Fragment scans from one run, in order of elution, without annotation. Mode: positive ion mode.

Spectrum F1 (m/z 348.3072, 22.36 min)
(89.0599,24);
(133.0917,20);
(134.0141,6);
(151.0133,100);
(152.0268,45);
(222.1763,5);
(249.1622,3);
(260.2389,10);
(261.2550,3);
(277.1019,6);
(278.2061,17);
(279.1585,6);
(285.3262,6);
(286.3308,25);
(291.1318,8);
(292.2125,22);
(293.2921,4);
(302.1511,3);
(306.2081,3);
(312.3043,8);
(313.1339,6);
(320.2650,4);
(330.1978,55);
(331.2314,62)

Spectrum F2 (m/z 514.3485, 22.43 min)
(270.2252,9);
(288.2457,5);
(385.1718,6);
(399.3367,4);
(441.2410,100);
(443.3757,9);
(444.3830,4);
(458.2752,5);
(479.2736,3);
(495.4382,4);
(496.5267,15);
(497.3169,40);
(505.4732,4)

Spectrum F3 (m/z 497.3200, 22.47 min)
(104.1063,47);
(105.1095,12);
(184.0720,100);
(185.0757,22);
(226.2524,4);
(270.2776,6);
(342.3040,5);
(381.2139,18);
(385.1553,4);
(441.2137,82);
(451.2914,10);
(460.9444,4);
(461.3592,4);
(479.3282,9)

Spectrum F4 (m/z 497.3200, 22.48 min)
(184.0210,10);
(185.0684,4);
(342.3179,6);
(367.2032,6);
(381.1859,8);
(441.2285,72);
(442.1787,7);
(451.2872,7);
(459.3034,4);
(461.1733,8);
(469.3290,3);
(478.4077,5);
(479.3220,100);
(480.3038,11)

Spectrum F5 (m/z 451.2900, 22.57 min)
(351.1744,10);
(381.1779,17);
(415.3057,100);
(421.2677,4);
(433.2697,7)

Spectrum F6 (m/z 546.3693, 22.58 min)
(177.0503,4);
(249.0569,32);
(487.2839,15);
(490.2926,4);
(511.3114,8);
(528.4049,18);
(529.3881,100)

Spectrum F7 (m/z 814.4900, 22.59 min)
(549.3323,18);
(573.3069,4);
(627.6677,4);
(628.6111,6);
(629.5714,100);
(673.6036,3);
(796.6033,18);
(797.5344,32)

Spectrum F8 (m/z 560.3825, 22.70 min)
(235.0987,4);
(243.1233,7);
(291.1746,4);
(343.1440,13);
(361.2122,3);
(364.2396,4);
(397.3314,4);
(417.1733,13);
(419.2888,11);
(445.2791,6);
(446.3357,7);
(459.3049,4);
(490.3499,10);
(501.2765,20);
(504.3437,10);
(514.4105,4);
(516.2632,4);
(517.2362,6);
(524.4019,8);
(525.2651,7);
(542.3237,41);
(543.3385,100);
(552.2572,3)

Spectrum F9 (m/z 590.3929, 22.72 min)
(132.0505,27);
(177.0215,22);
(447.1297,5);
(530.3729,4);
(555.3810,4);
(560.4957,4);
(572.4482,13);
(573.3951,100)

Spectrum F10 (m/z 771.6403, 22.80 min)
(184.0665,10);
(339.3488,6);
(408.2769,7);
(433.3641,8);
(439.2595,3);
(459.2611,11);
(472.4155,4);
(487.3841,3);
(545.6283,4);
(548.7774,3);
(577.5997,9);
(586.5997,4);
(599.5953,5);
(603.6196,5);
(630.5986,10);
(631.5401,9);
(673.5168,17);
(674.3829,5);
(680.5486,4);
(701.4918,3);
(710.6608,4);
(712.6975,5);
(715.3696,5);
(724.5761,4);
(727.5518,6);
(728.3932,5);
(729.5082,9);
(735.5321,9);
(736.5682,11);
(753.4766,59);
(754.5458,100);
(755.5317,6)

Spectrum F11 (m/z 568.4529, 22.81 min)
(195.0601,14);
(281.1181,26);
(310.1651,3);
(340.1656,3);
(342.1720,4);
(358.1988,100);
(550.4415,16)

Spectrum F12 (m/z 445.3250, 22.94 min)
(345.2483,100);
(346.2521,4);
(389.2327,9);
(415.3189,12);
(427.3095,18);
(429.0958,5)

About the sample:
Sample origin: Homo sapiens
Mass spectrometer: LTQ Orbitrap Velos
Study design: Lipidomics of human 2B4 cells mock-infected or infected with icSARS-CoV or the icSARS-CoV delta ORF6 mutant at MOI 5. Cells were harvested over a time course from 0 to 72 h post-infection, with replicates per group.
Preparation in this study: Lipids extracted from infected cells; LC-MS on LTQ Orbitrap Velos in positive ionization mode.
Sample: strain: 2B4; method: lipidomics, positive ionization, LTQ Orbitrap Velos; dose: MOI 5; time: 0 h post-infection; material: cells; treatment: mock infection
Project: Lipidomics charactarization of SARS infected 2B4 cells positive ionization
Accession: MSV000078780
